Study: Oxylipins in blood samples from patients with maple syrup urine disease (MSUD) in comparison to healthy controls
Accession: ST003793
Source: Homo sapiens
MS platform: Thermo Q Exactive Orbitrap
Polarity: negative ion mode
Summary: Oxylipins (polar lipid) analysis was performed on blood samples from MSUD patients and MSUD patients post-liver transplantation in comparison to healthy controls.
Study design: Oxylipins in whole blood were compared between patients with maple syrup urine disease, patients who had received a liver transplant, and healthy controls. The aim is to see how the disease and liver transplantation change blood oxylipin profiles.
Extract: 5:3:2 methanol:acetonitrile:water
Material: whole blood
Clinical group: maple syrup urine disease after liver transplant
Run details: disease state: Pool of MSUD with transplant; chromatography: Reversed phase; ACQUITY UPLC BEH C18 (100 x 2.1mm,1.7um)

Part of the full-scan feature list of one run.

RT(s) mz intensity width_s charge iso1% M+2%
154 326.644 1.5e5 4 - - -
154 341.115 1.5e5 3 - - -
154 397.169 1.1e5 4 - - -
154 467.193 8.7e4 3 - - -
154 286.112 8.2e4 3 - - -
154 301.120 7.0e4 8 - - -
154 165.128 9.9e4 5 - - -
154 359.164 5.8e4 3 - - -
154 463.256 2.9e5 8 1 24 -
154 598.325 1.0e5 3 - - -
154 544.259 6.1e4 3 - - -
155 640.334 4.8e5 3 1 39 9
155 319.663 1.8e5 3 2 34 -
155 514.285 1.3e5 2 - - -
155 662.316 5.9e4 3 - - -
155 455.229 5.9e4 23 - - -
155 469.162 9.3e4 3 - - -
156 165.055 1.5e5 4 - - -
156 289.617 8.0e4 4 - - -
156 389.136 7.8e4 3 - - -
156 397.072 6.2e4 2 - - -
156 578.246 6.0e4 6 - - -
156 301.061 5.8e4 2 - - -
156 199.133 3.8e5 3 1 13 -
156 335.102 3.5e5 3 1 20 -
156 191.118 6.4e4 3 - - -
156 327.135 9.5e4 3 - - -
157 411.239 1.8e5 28 - - -
157 239.090 1.7e5 4 - - -
157 416.187 1.5e5 3 - - -
157 127.112 9.3e4 3 - - -
157 613.360 8.5e4 2 - - -
157 191.107 6.2e4 18 - - -
157 392.216 6.2e4 18 - - -
157 235.101 6.2e4 4 - - -
157 464.302 2.1e5 3 - - -
157 424.155 1.2e5 3 - - -
157 680.285 8.8e4 7 - - -
157 622.323 7.1e4 5 - - -
157 149.047 6.6e4 4 - - -
157 624.339 5.5e4 2 - - -
157 173.117 2.3e5 4 - - -
158 565.302 1.3e5 3 1 35 -
159 658.302 4.6e5 5 1 33 -
159 492.178 3.6e5 3 1 29 -
159 597.236 9.7e4 3 - - -
159 293.140 5.9e4 2 - - -
159 459.224 6.1e4 30 - - -
160 115.075 5.0e5 4 - - -
160 276.049 3.6e5 4 1 11 -
160 302.661 2.5e5 3 2 36 -
160 546.248 2.1e5 11 1 27 -
160 160.975 1.8e5 2 - - -
160 606.329 1.0e5 2 - - -
160 245.034 8.5e4 3 - - -
160 469.162 7.1e4 2 - - -
160 165.836 6.0e4 36 - - -
160 338.020 8.4e4 3 - - -
160 484.211 7.2e4 5 - - -
160 469.227 7.0e4 3 - - -
160 266.020 7.0e4 4 - - -
160 462.286 6.3e4 5 - - -
160 241.144 1.4e5 10 - - -
160 179.055 1.1e5 85 - - -
160 425.118 6.3e4 2 - - -
161 462.229 4.6e5 5 1 21 -
161 435.146 2.9e5 3 1 23 -
161 244.908 2.5e5 5 - - -
161 263.628 8.7e4 4 - - -
161 260.916 5.7e4 97 - - -
161 246.905 2.0e5 5 - - -
161 271.155 7.4e4 21 - - -
161 216.132 6.7e4 6 - - -
161 330.118 5.8e4 10 - - -
161 460.213 1.8e5 6 1 38 -
161 165.128 6.7e4 7 - - -
162 371.190 2.9e5 3 1 23 -
162 283.155 2.7e5 7 - - -
162 522.189 2.4e5 4 1 31 -
162 550.280 1.8e5 29 1 29 -
162 215.128 4.7e5 9 - - -
162 335.102 4.0e5 4 1 19 -
162 197.118 3.1e5 4 - - -
162 178.948 1.3e5 116 - - -
162 248.900 1.1e5 85 - - -
162 394.232 7.9e4 15 - - -
162 403.089 7.4e4 3 - - -
162 176.959 7.4e4 100 - - -
162 397.072 7.3e4 4 - - -
162 488.208 7.2e4 6 - - -
162 195.102 6.3e4 8 - - -
162 330.138 6.2e4 4 - - -
162 446.291 5.9e4 1 - - -
162 496.211 5.8e4 5 - - -
162 383.208 3.2e5 39 - - -
162 521.203 1.4e5 3 - - -
162 636.316 1.2e5 13 1 34 -
162 415.198 1.2e5 3 - - -
162 211.133 1.1e5 5 - - -
162 269.130 7.4e4 2 - - -
162 323.187 7.4e4 7 - - -
163 505.266 7.2e4 3 - - -
163 333.207 1.5e5 3 - - -
163 203.128 1.3e5 4 - - -
163 314.143 1.2e5 3 - - -
163 344.157 1.0e5 3 - - -
163 223.134 8.0e4 4 - - -
163 205.123 6.1e4 2 - - -
163 427.216 1.5e5 4 1 25 -
163 532.234 1.3e5 4 - - -
163 660.319 8.6e4 4 - - -
163 498.290 8.5e4 3 - - -
163 481.208 6.0e4 4 - - -
164 474.228 3.0e5 5 1 24 -
164 252.073 8.1e4 4 - - -
164 414.222 7.4e4 11 - - -
164 160.975 1.9e5 4 - - -
164 156.998 1.1e5 103 - - -
165 273.135 4.1e5 3 1 13 -
165 327.135 1.7e5 3 - - -
165 210.113 6.6e4 3 - - -
165 413.218 2.9e5 9 - - -
165 329.115 2.6e5 13 - - -
165 147.029 9.1e4 124 - - -
165 401.200 7.5e4 7 - - -
165 193.035 1.4e5 114 - - -
166 674.322 4.6e5 4 1 36 -
166 373.141 3.2e5 3 1 21 -
166 696.304 1.2e5 4 1 34 -
166 257.097 7.1e4 3 - - -
166 187.888 5.5e4 82 - - -
166 144.922 5.5e4 111 - - -
167 160.975 1.8e5 3 - - -
167 371.125 1.2e5 3 - - -
167 283.109 1.1e5 3 - - -
167 188.884 1.1e5 126 - - -
167 384.211 9.1e4 18 - - -
167 597.236 7.6e4 2 - - -
167 239.119 6.2e4 5 - - -
167 218.982 3.7e5 160 - - -
167 130.982 2.8e5 159 - - -
167 472.213 2.5e5 6 1 23 -
167 638.274 2.2e5 4 1 25 -
167 343.130 1.7e5 3 - - -
167 629.226 1.6e5 3 1 35 -
167 180.972 1.4e5 156 - - -
167 209.118 1.4e5 9 - - -
167 425.906 9.3e4 93 - - -
167 639.247 8.8e4 3 - - -
167 129.018 8.4e4 116 - - -
167 317.154 8.3e4 3 - - -
167 169.122 7.5e4 5 - - -
167 411.203 7.5e4 20 - - -
167 437.162 6.7e4 4 - - -
167 799.358 6.6e4 4 - - -
167 195.138 6.3e4 3 - - -
167 269.140 5.9e4 9 - - -
168 618.958 1.5e5 75 - - -
168 324.158 6.2e4 2 - - -
169 474.228 3.7e5 3 1 25 -
169 391.213 3.1e5 5 1 23 -
169 310.164 2.1e5 4 1 21 -
169 179.143 1.0e5 4 - - -
169 504.238 6.0e4 4 - - -
169 496.211 6.0e4 2 - - -
169 225.074 9.0e4 5 - - -
169 207.102 5.5e4 6 - - -
170 431.229 8.3e4 7 - - -
170 540.239 8.2e4 4 - - -
170 514.223 6.9e4 9 - - -
170 277.192 5.6e4 2 - - -
170 201.149 5.9e4 9 - - -
170 181.123 5.5e4 7 - - -
170 169.086 3.9e5 9 1 10 -
170 160.975 1.9e5 4 - - -
170 413.255 1.5e5 23 1 24 -
170 437.218 1.2e5 46 - - -
171 325.202 2.5e5 5 1 20 -
171 327.652 1.2e5 4 2 29 -
171 522.188 1.1e5 3 - - -
171 469.227 6.4e4 3 - - -
171 161.885 5.9e4 91 - - -
171 582.272 2.3e5 3 1 28 -
171 371.082 8.6e4 2 - - -
171 355.249 6.1e4 5 - - -
172 141.091 5.1e5 3 - - -
172 415.216 1.0e5 3 - - -
172 616.252 7.3e4 9 - - -
172 464.302 3.4e5 3 - - -
172 281.101 1.4e5 5 - - -
172 251.096 1.4e5 8 - - -
172 638.332 1.0e5 8 - - -
172 190.888 8.0e4 105 - - -
172 230.122 6.9e4 3 - - -
172 575.283 5.9e4 22 - - -
173 288.164 7.8e4 2 - - -
173 223.097 6.5e4 4 - - -
173 373.979 5.9e4 76 - - -
173 188.951 5.6e4 6 - - -
173 268.983 8.4e4 4 - - -
